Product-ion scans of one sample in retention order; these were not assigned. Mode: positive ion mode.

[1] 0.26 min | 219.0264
BEGIN PEAKS
85.028 Th / 100
162.049 Th / 38
219.029 Th / 20
159.064 Th / 12
156.064 Th / 11
177.062 Th / 11
159.025 Th / 10
178.043 Th / 9
184.981 Th / 9
172.080 Th / 9
173.097 Th / 8
190.069 Th / 8
118.988 Th / 7
192.057 Th / 7
210.903 Th / 7
158.011 Th / 6
83.048 Th / 6
115.037 Th / 6
END PEAKS

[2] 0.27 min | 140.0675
BEGIN PEAKS
80.947 Th / 100
140.067 Th / 44
82.944 Th / 11
79.019 Th / 9
93.068 Th / 3
80.919 Th / 2
118.933 Th / 2
END PEAKS

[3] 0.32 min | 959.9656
BEGIN PEAKS
959.964 Th / 100
226.043 Th / 79
922.006 Th / 48
203.049 Th / 42
204.062 Th / 28
738.696 Th / 27
636.037 Th / 24
214.996 Th / 23
401.972 Th / 23
304.201 Th / 22
527.921 Th / 22
154.087 Th / 21
683.917 Th / 20
716.350 Th / 20
831.189 Th / 20
80.946 Th / 20
267.957 Th / 19
574.103 Th / 19
END PEAKS

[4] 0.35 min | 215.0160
BEGIN PEAKS
215.015 Th / 100
127.036 Th / 41
154.083 Th / 14
192.998 Th / 14
174.988 Th / 10
169.008 Th / 10
86.097 Th / 9
97.068 Th / 9
113.025 Th / 8
204.022 Th / 7
100.992 Th / 7
132.102 Th / 5
155.108 Th / 4
190.994 Th / 4
END PEAKS

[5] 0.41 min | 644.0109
BEGIN PEAKS
644.019 Th / 100
154.086 Th / 17
498.514 Th / 13
176.063 Th / 12
203.045 Th / 12
460.007 Th / 12
213.002 Th / 11
226.045 Th / 10
230.959 Th / 10
588.842 Th / 10
174.016 Th / 10
204.067 Th / 10
408.844 Th / 10
510.849 Th / 10
164.026 Th / 9
219.032 Th / 9
224.054 Th / 9
440.956 Th / 9
END PEAKS

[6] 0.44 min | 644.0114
BEGIN PEAKS
644.014 Th / 100
234.982 Th / 18
406.929 Th / 17
413.044 Th / 14
204.060 Th / 12
262.000 Th / 12
398.083 Th / 12
280.953 Th / 12
350.953 Th / 11
410.986 Th / 11
505.013 Th / 11
280.084 Th / 11
578.693 Th / 11
496.026 Th / 11
522.992 Th / 11
392.993 Th / 10
483.408 Th / 10
387.879 Th / 10
END PEAKS

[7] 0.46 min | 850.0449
BEGIN PEAKS
808.007 Th / 100
808.997 Th / 24
850.041 Th / 24
675.987 Th / 16
472.941 Th / 11
809.049 Th / 11
249.907 Th / 10
806.586 Th / 10
246.974 Th / 9
245.941 Th / 9
228.910 Th / 9
398.865 Th / 8
173.987 Th / 7
413.952 Th / 7
567.058 Th / 7
421.053 Th / 7
376.026 Th / 7
104.105 Th / 6
END PEAKS

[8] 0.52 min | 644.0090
BEGIN PEAKS
644.007 Th / 100
149.020 Th / 10
176.066 Th / 10
379.009 Th / 10
226.042 Th / 8
639.994 Th / 8
301.157 Th / 7
204.063 Th / 7
473.669 Th / 7
246.916 Th / 6
366.118 Th / 6
599.726 Th / 6
236.933 Th / 6
300.014 Th / 6
463.969 Th / 6
376.014 Th / 5
473.102 Th / 5
525.991 Th / 5
END PEAKS

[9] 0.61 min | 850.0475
BEGIN PEAKS
807.998 Th / 100
809.007 Th / 27
850.041 Th / 23
227.922 Th / 15
299.925 Th / 11
807.486 Th / 11
164.952 Th / 10
336.035 Th / 10
636.885 Th / 10
232.922 Th / 9
810.002 Th / 9
245.009 Th / 8
602.223 Th / 8
155.986 Th / 7
490.818 Th / 7
191.900 Th / 7
656.955 Th / 7
675.969 Th / 7
END PEAKS

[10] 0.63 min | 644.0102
BEGIN PEAKS
644.011 Th / 100
505.929 Th / 11
584.782 Th / 10
307.906 Th / 9
339.992 Th / 9
123.086 Th / 8
551.065 Th / 8
302.900 Th / 8
315.910 Th / 8
481.948 Th / 8
565.918 Th / 7
605.898 Th / 7
461.086 Th / 6
320.032 Th / 6
342.915 Th / 6
236.996 Th / 6
336.080 Th / 6
446.699 Th / 6
END PEAKS

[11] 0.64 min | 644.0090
BEGIN PEAKS
644.015 Th / 100
584.948 Th / 21
270.919 Th / 16
586.993 Th / 14
164.980 Th / 12
258.037 Th / 12
365.992 Th / 12
231.892 Th / 12
274.848 Th / 12
344.860 Th / 11
448.845 Th / 11
277.728 Th / 11
353.965 Th / 11
557.918 Th / 10
205.984 Th / 10
452.461 Th / 10
546.774 Th / 10
362.029 Th / 9
END PEAKS

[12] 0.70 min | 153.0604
BEGIN PEAKS
153.064 Th / 100
130.017 Th / 14
148.991 Th / 13
113.970 Th / 11
78.995 Th / 10
122.023 Th / 10
126.090 Th / 10
95.083 Th / 6
107.085 Th / 6
135.041 Th / 5
END PEAKS

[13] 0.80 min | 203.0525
BEGIN PEAKS
118.942 Th / 100
141.957 Th / 91
203.049 Th / 88
159.968 Th / 81
181.033 Th / 41
84.958 Th / 28
145.063 Th / 24
179.003 Th / 24
142.978 Th / 23
131.974 Th / 22
178.974 Th / 20
185.117 Th / 17
163.024 Th / 16
116.995 Th / 15
177.026 Th / 15
158.123 Th / 14
79.053 Th / 13
143.996 Th / 13
END PEAKS

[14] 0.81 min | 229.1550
BEGIN PEAKS
229.151 Th / 100
142.085 Th / 20
187.030 Th / 19
179.012 Th / 16
186.955 Th / 15
207.018 Th / 14
159.971 Th / 14
206.057 Th / 14
205.965 Th / 13
192.953 Th / 12
84.957 Th / 12
86.992 Th / 12
116.000 Th / 12
211.167 Th / 12
97.969 Th / 11
126.007 Th / 11
168.978 Th / 11
114.053 Th / 11
END PEAKS

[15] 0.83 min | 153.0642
BEGIN PEAKS
153.062 Th / 100
92.051 Th / 17
121.024 Th / 13
82.935 Th / 13
123.043 Th / 13
128.985 Th / 10
134.980 Th / 7
88.036 Th / 7
115.956 Th / 6
END PEAKS

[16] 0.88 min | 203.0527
BEGIN PEAKS
141.958 Th / 100
118.941 Th / 52
159.967 Th / 52
84.959 Th / 22
181.034 Th / 20
113.963 Th / 17
203.056 Th / 16
143.996 Th / 15
128.955 Th / 14
177.966 Th / 14
197.004 Th / 14
136.956 Th / 13
161.969 Th / 13
89.940 Th / 12
132.978 Th / 12
102.968 Th / 11
160.972 Th / 11
86.095 Th / 11
END PEAKS

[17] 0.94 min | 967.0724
BEGIN PEAKS
922.018 Th / 100
862.731 Th / 19
416.967 Th / 18
216.949 Th / 16
483.893 Th / 16
659.946 Th / 16
149.979 Th / 15
717.896 Th / 15
188.072 Th / 15
582.341 Th / 15
664.965 Th / 14
700.090 Th / 14
778.326 Th / 14
791.009 Th / 14
319.950 Th / 14
568.969 Th / 14
428.839 Th / 13
575.007 Th / 13
END PEAKS

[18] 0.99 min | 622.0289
BEGIN PEAKS
622.028 Th / 100
393.972 Th / 10
227.926 Th / 9
245.934 Th / 8
558.017 Th / 7
539.999 Th / 7
287.947 Th / 7
373.968 Th / 5
415.977 Th / 5
243.939 Th / 4
477.983 Th / 4
267.941 Th / 4
269.939 Th / 4
212.910 Th / 4
455.987 Th / 3
446.937 Th / 3
290.927 Th / 3
331.951 Th / 3
END PEAKS

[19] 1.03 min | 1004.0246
BEGIN PEAKS
943.990 Th / 100
944.983 Th / 33
210.052 Th / 13
946.003 Th / 8
430.034 Th / 8
363.962 Th / 7
958.991 Th / 7
358.194 Th / 6
804.874 Th / 6
828.716 Th / 6
835.315 Th / 6
962.233 Th / 6
319.889 Th / 6
540.484 Th / 5
771.002 Th / 5
624.497 Th / 5
817.116 Th / 5
686.477 Th / 4
END PEAKS

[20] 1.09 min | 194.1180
BEGIN PEAKS
194.115 Th / 100
154.964 Th / 33
161.096 Th / 23
118.943 Th / 17
183.017 Th / 17
134.974 Th / 16
107.050 Th / 15
99.081 Th / 14
136.050 Th / 13
132.076 Th / 13
138.064 Th / 13
175.073 Th / 13
179.103 Th / 13
146.970 Th / 11
165.010 Th / 11
140.182 Th / 10
93.068 Th / 10
170.960 Th / 5
END PEAKS

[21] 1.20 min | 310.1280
BEGIN PEAKS
310.130 Th / 100
182.079 Th / 46
292.120 Th / 29
166.086 Th / 20
221.035 Th / 20
180.090 Th / 16
120.082 Th / 14
136.074 Th / 14
293.201 Th / 13
223.040 Th / 12
239.044 Th / 12
264.120 Th / 12
287.958 Th / 12
249.192 Th / 11
99.043 Th / 11
188.974 Th / 10
160.974 Th / 10
218.972 Th / 10
END PEAKS

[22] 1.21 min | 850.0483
BEGIN PEAKS
808.008 Th / 100
809.005 Th / 47
850.049 Th / 36
175.988 Th / 21
732.252 Th / 18
360.935 Th / 17
332.056 Th / 16
584.059 Th / 15
210.107 Th / 15
252.077 Th / 14
132.989 Th / 13
563.968 Th / 13
688.007 Th / 13
697.312 Th / 13
523.940 Th / 12
671.480 Th / 12
247.932 Th / 12
299.920 Th / 12
END PEAKS

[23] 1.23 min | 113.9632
BEGIN PEAKS
113.963 Th / 100
86.059 Th / 11
106.050 Th / 7
85.073 Th / 6
END PEAKS

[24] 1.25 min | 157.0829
BEGIN PEAKS
157.083 Th / 100
125.003 Th / 22
88.021 Th / 10
103.969 Th / 9
150.987 Th / 7
153.956 Th / 7
114.959 Th / 7
131.972 Th / 6
END PEAKS

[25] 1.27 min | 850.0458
BEGIN PEAKS
808.004 Th / 100
850.048 Th / 14
463.926 Th / 10
535.015 Th / 10
626.428 Th / 9
260.025 Th / 8
674.077 Th / 8
232.921 Th / 7
733.130 Th / 7
590.001 Th / 7
380.798 Th / 7
499.421 Th / 7
809.003 Th / 7
173.985 Th / 6
444.982 Th / 6
776.465 Th / 6
488.986 Th / 6
544.969 Th / 6
END PEAKS

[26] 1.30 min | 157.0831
BEGIN PEAKS
157.085 Th / 100
134.022 Th / 14
125.002 Th / 12
134.057 Th / 10
110.035 Th / 9
138.955 Th / 9
144.049 Th / 9
105.020 Th / 8
126.052 Th / 8
115.033 Th / 8
125.033 Th / 8
133.017 Th / 6
132.082 Th / 6
88.015 Th / 6
115.995 Th / 6
125.137 Th / 5
116.930 Th / 2
END PEAKS

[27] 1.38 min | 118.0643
BEGIN PEAKS
118.064 Th / 100
91.051 Th / 5
77.005 Th / 4
83.070 Th / 3
87.990 Th / 3
96.036 Th / 3
99.046 Th / 3
END PEAKS

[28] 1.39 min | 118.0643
BEGIN PEAKS
118.064 Th / 100
115.056 Th / 2
END PEAKS

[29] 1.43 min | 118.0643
BEGIN PEAKS
118.064 Th / 100
91.053 Th / 2
108.038 Th / 2
115.057 Th / 1
77.006 Th / 1
90.044 Th / 1
END PEAKS

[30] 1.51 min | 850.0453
BEGIN PEAKS
808.001 Th / 100
809.004 Th / 30
328.964 Th / 11
185.945 Th / 9
463.445 Th / 9
288.828 Th / 9
318.007 Th / 9
264.919 Th / 8
251.992 Th / 8
565.100 Th / 8
390.863 Th / 8
675.898 Th / 8
806.457 Th / 8
329.976 Th / 7
175.021 Th / 7
563.966 Th / 7
676.995 Th / 7
259.936 Th / 6
END PEAKS

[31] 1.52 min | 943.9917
BEGIN PEAKS
943.989 Th / 100
474.014 Th / 11
175.035 Th / 10
492.919 Th / 10
364.063 Th / 10
792.191 Th / 10
545.884 Th / 9
811.735 Th / 9
177.053 Th / 9
685.920 Th / 9
287.127 Th / 9
367.006 Th / 9
198.060 Th / 8
793.200 Th / 8
281.108 Th / 8
707.077 Th / 8
566.674 Th / 7
689.954 Th / 7
END PEAKS

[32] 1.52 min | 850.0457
BEGIN PEAKS
808.008 Th / 100
299.925 Th / 25
808.917 Th / 20
809.011 Th / 18
344.932 Th / 18
245.940 Th / 16
283.127 Th / 15
355.817 Th / 14
158.046 Th / 14
228.914 Th / 14
227.079 Th / 13
444.395 Th / 13
227.964 Th / 12
740.521 Th / 11
544.832 Th / 11
196.942 Th / 11
428.881 Th / 11
327.830 Th / 10
END PEAKS

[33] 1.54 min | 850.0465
BEGIN PEAKS
808.003 Th / 100
850.059 Th / 21
245.938 Th / 12
808.991 Th / 12
582.500 Th / 11
212.916 Th / 9
619.158 Th / 8
745.664 Th / 8
675.962 Th / 8
346.833 Th / 7
153.987 Th / 7
528.609 Th / 6
431.965 Th / 6
164.960 Th / 6
358.127 Th / 6
502.046 Th / 6
276.973 Th / 6
692.987 Th / 6
END PEAKS

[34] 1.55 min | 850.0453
BEGIN PEAKS
808.002 Th / 100
850.044 Th / 16
655.979 Th / 12
245.936 Th / 11
808.989 Th / 9
281.114 Th / 8
804.717 Th / 6
164.964 Th / 6
813.406 Th / 6
701.304 Th / 6
175.985 Th / 6
439.149 Th / 6
489.227 Th / 6
675.962 Th / 6
186.070 Th / 5
556.172 Th / 5
500.016 Th / 5
682.208 Th / 5
END PEAKS

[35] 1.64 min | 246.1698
BEGIN PEAKS
246.171 Th / 100
85.027 Th / 36
187.098 Th / 17
188.069 Th / 12
173.128 Th / 9
146.059 Th / 8
132.103 Th / 6
143.988 Th / 5
206.121 Th / 5
158.996 Th / 5
185.021 Th / 5
192.135 Th / 5
175.119 Th / 5
163.009 Th / 4
144.080 Th / 4
171.056 Th / 4
174.982 Th / 4
105.932 Th / 4
END PEAKS

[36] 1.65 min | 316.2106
BEGIN PEAKS
316.214 Th / 100
210.092 Th / 27
216.124 Th / 15
238.084 Th / 15
211.094 Th / 14
199.122 Th / 13
257.059 Th / 12
174.089 Th / 10
268.099 Th / 9
181.082 Th / 9
255.113 Th / 9
176.096 Th / 7
151.003 Th / 7
257.263 Th / 7
269.045 Th / 7
178.058 Th / 7
234.130 Th / 7
273.985 Th / 7
END PEAKS

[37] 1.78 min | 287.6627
BEGIN PEAKS
120.080 Th / 100
254.159 Th / 50
162.113 Th / 50
270.071 Th / 40
195.114 Th / 36
242.077 Th / 26
176.108 Th / 25
155.079 Th / 23
237.137 Th / 22
254.099 Th / 20
166.093 Th / 19
167.117 Th / 19
167.099 Th / 17
113.064 Th / 17
152.030 Th / 17
124.084 Th / 15
112.070 Th / 15
111.116 Th / 14
END PEAKS

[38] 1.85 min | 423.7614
BEGIN PEAKS
423.765 Th / 100
120.080 Th / 47
247.014 Th / 27
363.271 Th / 19
406.110 Th / 19
127.004 Th / 18
199.010 Th / 18
211.128 Th / 18
83.028 Th / 18
257.136 Th / 18
207.200 Th / 17
345.823 Th / 17
141.035 Th / 16
350.734 Th / 16
224.964 Th / 16
331.216 Th / 16
174.964 Th / 15
355.195 Th / 15
END PEAKS

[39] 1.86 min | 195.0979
BEGIN PEAKS
190.975 Th / 100
126.997 Th / 96
164.040 Th / 85
172.992 Th / 81
177.116 Th / 72
179.108 Th / 66
113.963 Th / 53
119.082 Th / 53
152.078 Th / 53
180.030 Th / 53
180.959 Th / 51
138.065 Th / 49
189.996 Th / 49
137.963 Th / 43
76.887 Th / 34
END PEAKS

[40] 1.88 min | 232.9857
BEGIN PEAKS
232.986 Th / 100
153.027 Th / 37
84.958 Th / 19
177.029 Th / 13
215.093 Th / 11
143.999 Th / 10
193.084 Th / 10
133.009 Th / 9
174.999 Th / 9
226.069 Th / 8
193.023 Th / 8
102.968 Th / 7
179.072 Th / 7
173.016 Th / 7
125.977 Th / 6
174.950 Th / 6
165.023 Th / 6
205.018 Th / 6
END PEAKS

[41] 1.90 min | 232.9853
BEGIN PEAKS
232.987 Th / 100
181.036 Th / 19
161.062 Th / 18
190.963 Th / 15
225.095 Th / 14
178.020 Th / 14
86.094 Th / 13
210.989 Th / 13
125.097 Th / 13
143.003 Th / 12
217.162 Th / 12
176.104 Th / 11
192.994 Th / 10
84.962 Th / 10
221.196 Th / 10
154.096 Th / 10
171.023 Th / 9
147.043 Th / 8
END PEAKS

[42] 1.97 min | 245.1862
BEGIN PEAKS
86.095 Th / 100
245.183 Th / 56
79.996 Th / 5
205.010 Th / 5
199.183 Th / 5
131.073 Th / 4
139.024 Th / 4
84.042 Th / 4
132.100 Th / 4
180.127 Th / 4
227.168 Th / 4
101.061 Th / 4
161.999 Th / 3
95.982 Th / 3
170.054 Th / 3
211.095 Th / 3
124.084 Th / 3
144.076 Th / 3
END PEAKS

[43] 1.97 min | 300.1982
BEGIN PEAKS
300.199 Th / 100
193.140 Th / 76
216.123 Th / 23
202.108 Th / 14
194.138 Th / 13
250.154 Th / 13
143.093 Th / 11
217.131 Th / 10
227.142 Th / 7
295.874 Th / 7
254.179 Th / 7
123.115 Th / 6
201.916 Th / 6
235.923 Th / 6
159.062 Th / 6
163.096 Th / 6
115.040 Th / 6
84.080 Th / 5
END PEAKS

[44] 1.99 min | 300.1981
BEGIN PEAKS
300.198 Th / 100
250.153 Th / 37
193.137 Th / 36
216.116 Th / 19
194.141 Th / 14
230.135 Th / 12
202.109 Th / 11
159.064 Th / 8
199.874 Th / 8
215.957 Th / 7
83.084 Th / 7
245.148 Th / 7
227.119 Th / 7
207.110 Th / 7
147.055 Th / 7
276.045 Th / 7
261.989 Th / 6
123.079 Th / 6
END PEAKS

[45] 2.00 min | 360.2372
BEGIN PEAKS
360.236 Th / 100
146.117 Th / 35
300.135 Th / 12
115.037 Th / 12
327.124 Th / 11
194.065 Th / 11
293.014 Th / 11
135.081 Th / 11
219.053 Th / 11
123.118 Th / 10
276.930 Th / 10
81.067 Th / 10
128.112 Th / 10
339.222 Th / 10
165.007 Th / 9
250.911 Th / 9
222.021 Th / 9
296.196 Th / 9
END PEAKS

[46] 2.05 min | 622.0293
BEGIN PEAKS
622.029 Th / 100
274.935 Th / 11
540.000 Th / 8
331.956 Th / 7
476.000 Th / 7
477.989 Th / 6
267.941 Th / 5
269.932 Th / 5
393.974 Th / 5
229.914 Th / 4
457.986 Th / 4
227.931 Th / 4
272.938 Th / 4
396.953 Th / 4
270.922 Th / 3
165.941 Th / 3
164.953 Th / 3
225.931 Th / 3
END PEAKS

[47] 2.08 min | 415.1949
BEGIN PEAKS
132.101 Th / 100
219.133 Th / 64
296.150 Th / 49
86.094 Th / 46
110.071 Th / 37
279.132 Th / 24
220.137 Th / 20
324.143 Th / 18
406.191 Th / 18
165.074 Th / 14
415.197 Th / 14
211.084 Th / 13
216.123 Th / 13
325.145 Th / 12
251.060 Th / 12
407.192 Th / 11
180.079 Th / 10
99.055 Th / 10
END PEAKS

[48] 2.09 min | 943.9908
BEGIN PEAKS
943.996 Th / 100
906.267 Th / 12
578.790 Th / 11
256.872 Th / 11
506.608 Th / 10
905.309 Th / 10
778.294 Th / 10
530.835 Th / 9
875.134 Th / 9
189.981 Th / 9
791.536 Th / 9
474.982 Th / 8
906.007 Th / 8
528.110 Th / 8
711.625 Th / 8
205.008 Th / 8
248.944 Th / 8
881.961 Th / 8
END PEAKS

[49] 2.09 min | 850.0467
BEGIN PEAKS
807.998 Th / 100
809.003 Th / 30
245.935 Th / 23
249.916 Th / 14
583.986 Th / 14
705.166 Th / 14
349.152 Th / 13
723.065 Th / 13
604.915 Th / 13
431.926 Th / 12
679.771 Th / 12
451.943 Th / 11
644.986 Th / 11
129.101 Th / 11
135.006 Th / 11
434.835 Th / 10
444.064 Th / 10
219.040 Th / 10
END PEAKS

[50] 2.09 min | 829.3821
BEGIN PEAKS
829.385 Th / 100
296.149 Th / 35
324.137 Th / 30
306.115 Th / 30
521.413 Th / 23
672.326 Th / 23
147.074 Th / 22
240.139 Th / 19
584.395 Th / 19
824.917 Th / 19
123.054 Th / 19
793.291 Th / 17
159.089 Th / 16
630.295 Th / 16
121.028 Th / 15
127.026 Th / 15
531.448 Th / 15
594.476 Th / 15
END PEAKS

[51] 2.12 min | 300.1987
BEGIN PEAKS
300.200 Th / 100
193.136 Th / 57
202.106 Th / 33
123.115 Th / 20
99.043 Th / 16
102.089 Th / 15
159.068 Th / 13
216.122 Th / 12
102.037 Th / 11
179.061 Th / 10
199.017 Th / 10
218.128 Th / 9
128.106 Th / 9
221.029 Th / 9
172.064 Th / 8
247.078 Th / 8
278.068 Th / 8
229.113 Th / 8
END PEAKS

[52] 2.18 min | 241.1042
BEGIN PEAKS
241.103 Th / 100
141.958 Th / 15
102.093 Th / 11
141.020 Th / 11
221.071 Th / 11
123.117 Th / 10
167.036 Th / 10
85.066 Th / 10
128.983 Th / 10
185.985 Th / 9
203.005 Th / 9
237.085 Th / 9
97.100 Th / 9
227.014 Th / 8
224.143 Th / 8
162.129 Th / 7
147.006 Th / 6
END PEAKS

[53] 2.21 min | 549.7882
BEGIN PEAKS
549.788 Th / 100
115.959 Th / 44
133.968 Th / 30
526.984 Th / 21
311.185 Th / 19
527.499 Th / 19
110.067 Th / 18
395.487 Th / 17
528.006 Th / 17
167.030 Th / 16
159.092 Th / 16
229.918 Th / 15
416.268 Th / 15
279.172 Th / 15
159.078 Th / 14
463.028 Th / 14
172.094 Th / 14
526.947 Th / 14
END PEAKS

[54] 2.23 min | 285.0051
BEGIN PEAKS
267.980 Th / 100
225.969 Th / 36
265.982 Th / 29
285.005 Th / 21
223.971 Th / 18
143.071 Th / 11
268.980 Th / 9
238.998 Th / 9
158.083 Th / 7
117.057 Th / 7
266.984 Th / 7
226.971 Th / 7
224.976 Th / 4
211.989 Th / 4
283.007 Th / 4
144.075 Th / 3
237.001 Th / 3
141.057 Th / 3
END PEAKS

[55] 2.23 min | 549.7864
BEGIN PEAKS
526.996 Th / 100
115.960 Th / 23
451.483 Th / 21
489.985 Th / 21
86.097 Th / 19
261.056 Th / 18
527.990 Th / 17
293.139 Th / 17
205.011 Th / 16
470.983 Th / 16
112.074 Th / 15
133.967 Th / 15
321.923 Th / 15
418.876 Th / 15
303.099 Th / 15
337.070 Th / 15
547.248 Th / 15
131.006 Th / 14
END PEAKS

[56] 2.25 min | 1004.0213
BEGIN PEAKS
943.986 Th / 100
944.997 Th / 40
175.032 Th / 16
621.995 Th / 14
686.208 Th / 13
946.003 Th / 12
112.086 Th / 11
151.962 Th / 10
327.045 Th / 10
657.330 Th / 10
657.505 Th / 10
515.972 Th / 9
519.510 Th / 9
905.660 Th / 9
451.067 Th / 9
853.932 Th / 9
261.022 Th / 8
457.695 Th / 8
END PEAKS

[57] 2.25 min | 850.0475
BEGIN PEAKS
808.000 Th / 100
850.040 Th / 31
674.499 Th / 14
134.999 Th / 12
757.402 Th / 10
759.991 Th / 10
274.957 Th / 10
464.255 Th / 10
513.156 Th / 9
206.095 Th / 9
598.725 Th / 8
104.105 Th / 8
543.969 Th / 8
637.267 Th / 8
400.805 Th / 8
175.986 Th / 7
320.901 Th / 7
648.792 Th / 7
END PEAKS

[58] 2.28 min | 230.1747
BEGIN PEAKS
184.168 Th / 100
230.177 Th / 62
143.993 Th / 11
189.011 Th / 11
185.173 Th / 10
102.050 Th / 9
166.166 Th / 9
188.878 Th / 9
171.997 Th / 9
123.078 Th / 9
130.999 Th / 9
182.952 Th / 8
168.983 Th / 8
111.081 Th / 8
161.964 Th / 8
90.053 Th / 7
163.029 Th / 7
211.070 Th / 7
END PEAKS

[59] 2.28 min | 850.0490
BEGIN PEAKS
807.998 Th / 100
850.045 Th / 20
808.991 Th / 19
208.968 Th / 14
93.088 Th / 13
199.071 Th / 13
678.270 Th / 13
299.925 Th / 12
710.355 Th / 11
642.831 Th / 11
675.970 Th / 11
807.677 Th / 11
340.926 Th / 11
519.896 Th / 10
236.961 Th / 10
319.930 Th / 10
441.192 Th / 10
82.942 Th / 10
END PEAKS

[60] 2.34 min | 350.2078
BEGIN PEAKS
350.208 Th / 100
216.124 Th / 34
243.149 Th / 24
202.107 Th / 23
250.152 Th / 20
324.211 Th / 17
119.090 Th / 15
143.094 Th / 14
344.138 Th / 13
99.044 Th / 12
123.119 Th / 12
265.088 Th / 12
348.204 Th / 12
217.131 Th / 11
245.064 Th / 11
136.093 Th / 11
241.085 Th / 11
274.986 Th / 10
END PEAKS

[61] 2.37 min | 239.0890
BEGIN PEAKS
239.089 Th / 100
223.150 Th / 8
131.976 Th / 8
159.979 Th / 7
211.939 Th / 7
85.098 Th / 7
179.104 Th / 7
194.988 Th / 6
213.032 Th / 6
141.962 Th / 6
156.998 Th / 6
160.027 Th / 5
184.933 Th / 5
223.122 Th / 5
164.071 Th / 5
133.923 Th / 4
END PEAKS

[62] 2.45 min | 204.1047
BEGIN PEAKS
204.106 Th / 100
148.077 Th / 21
132.964 Th / 17
84.960 Th / 17
155.010 Th / 17
181.125 Th / 16
161.010 Th / 15
145.095 Th / 15
185.068 Th / 14
105.934 Th / 13
105.061 Th / 12
162.007 Th / 10
115.957 Th / 9
156.962 Th / 9
187.081 Th / 9
160.094 Th / 7
163.028 Th / 6
161.092 Th / 5
END PEAKS

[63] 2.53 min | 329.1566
BEGIN PEAKS
329.158 Th / 100
197.083 Th / 22
143.096 Th / 19
243.142 Th / 16
203.935 Th / 16
207.124 Th / 16
285.084 Th / 14
178.999 Th / 14
311.036 Th / 13
99.044 Th / 13
209.076 Th / 13
239.128 Th / 13
137.056 Th / 12
313.219 Th / 12
140.995 Th / 12
166.040 Th / 12
223.139 Th / 12
283.165 Th / 11
END PEAKS

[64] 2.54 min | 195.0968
BEGIN PEAKS
195.099 Th / 100
170.945 Th / 49
135.045 Th / 48
168.079 Th / 36
112.989 Th / 29
155.972 Th / 29
105.030 Th / 24
113.961 Th / 22
149.124 Th / 22
186.970 Th / 22
136.931 Th / 21
168.105 Th / 20
81.066 Th / 20
89.049 Th / 20
139.069 Th / 17
170.973 Th / 16
150.012 Th / 14
170.812 Th / 14
END PEAKS

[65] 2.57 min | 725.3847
BEGIN PEAKS
725.384 Th / 100
159.088 Th / 40
239.112 Th / 20
510.768 Th / 20
516.863 Th / 17
173.128 Th / 17
645.350 Th / 15
377.200 Th / 14
201.134 Th / 13
515.735 Th / 13
480.748 Th / 13
287.170 Th / 13
594.287 Th / 12
160.092 Th / 12
192.873 Th / 12
395.227 Th / 12
603.285 Th / 12
225.185 Th / 11
END PEAKS

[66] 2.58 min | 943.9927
BEGIN PEAKS
943.997 Th / 100
169.134 Th / 12
525.172 Th / 11
274.093 Th / 10
521.100 Th / 10
845.291 Th / 10
300.068 Th / 10
478.496 Th / 10
382.766 Th / 9
888.139 Th / 9
632.985 Th / 9
553.406 Th / 8
702.756 Th / 8
768.827 Th / 8
802.948 Th / 8
273.103 Th / 8
337.065 Th / 8
554.883 Th / 8
END PEAKS

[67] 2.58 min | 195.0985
BEGIN PEAKS
178.051 Th / 100
91.052 Th / 96
137.059 Th / 84
110.901 Th / 75
151.940 Th / 73
133.085 Th / 71
136.118 Th / 71
172.980 Th / 63
89.059 Th / 61
178.115 Th / 57
122.072 Th / 53
179.119 Th / 35
150.129 Th / 25
END PEAKS

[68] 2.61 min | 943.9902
BEGIN PEAKS
944.001 Th / 100
506.903 Th / 12
343.076 Th / 11
138.053 Th / 11
289.134 Th / 11
636.857 Th / 10
228.134 Th / 10
684.058 Th / 10
693.891 Th / 10
780.058 Th / 10
258.093 Th / 10
629.260 Th / 10
687.475 Th / 10
173.997 Th / 10
335.087 Th / 10
462.151 Th / 10
711.294 Th / 10
435.733 Th / 9
END PEAKS

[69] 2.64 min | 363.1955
BEGIN PEAKS
86.096 Th / 100
132.095 Th / 28
159.093 Th / 19
87.097 Th / 15
132.075 Th / 12
193.093 Th / 12
222.079 Th / 10
352.203 Th / 10
340.233 Th / 10
265.054 Th / 9
257.933 Th / 9
292.174 Th / 8
270.103 Th / 8
294.161 Th / 8
343.265 Th / 8
167.042 Th / 8
238.933 Th / 8
335.173 Th / 8
END PEAKS

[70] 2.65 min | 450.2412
BEGIN PEAKS
86.097 Th / 100
132.098 Th / 60
159.093 Th / 40
184.069 Th / 23
120.058 Th / 22
87.099 Th / 21
362.866 Th / 19
133.105 Th / 18
232.110 Th / 18
298.202 Th / 18
325.149 Th / 18
167.002 Th / 16
323.159 Th / 16
136.035 Th / 15
259.156 Th / 15
216.118 Th / 15
314.832 Th / 15
230.074 Th / 14
END PEAKS

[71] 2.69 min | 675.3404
BEGIN PEAKS
675.341 Th / 100
129.100 Th / 81
213.083 Th / 24
102.055 Th / 11
226.120 Th / 10
240.131 Th / 10
209.094 Th / 9
185.091 Th / 9
86.094 Th / 9
132.102 Th / 9
214.092 Th / 9
127.084 Th / 8
591.077 Th / 7
585.260 Th / 7
198.123 Th / 7
244.134 Th / 7
230.118 Th / 7
392.208 Th / 7
END PEAKS

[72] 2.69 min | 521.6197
BEGIN PEAKS
132.101 Th / 100
507.495 Th / 35
506.503 Th / 24
378.183 Th / 24
296.149 Th / 23
365.737 Th / 22
252.115 Th / 21
178.136 Th / 20
498.480 Th / 20
516.496 Th / 19
86.096 Th / 19
440.224 Th / 19
130.070 Th / 18
207.126 Th / 17
216.769 Th / 17
412.707 Th / 17
442.487 Th / 17
509.498 Th / 17
END PEAKS

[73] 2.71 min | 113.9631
BEGIN PEAKS
113.962 Th / 100
90.947 Th / 27
END PEAKS

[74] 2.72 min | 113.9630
BEGIN PEAKS
113.964 Th / 100
88.931 Th / 12
90.951 Th / 9
END PEAKS

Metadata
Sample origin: Homo sapiens
Acquired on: maXis 4G
Preparation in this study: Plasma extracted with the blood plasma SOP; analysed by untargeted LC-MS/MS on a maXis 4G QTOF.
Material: blood plasma
Clinical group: liver cirrhosis
Title: Nobel twin study blood plasma
Keywords: blood, serum, twins, NAFLD, Cirrhosis
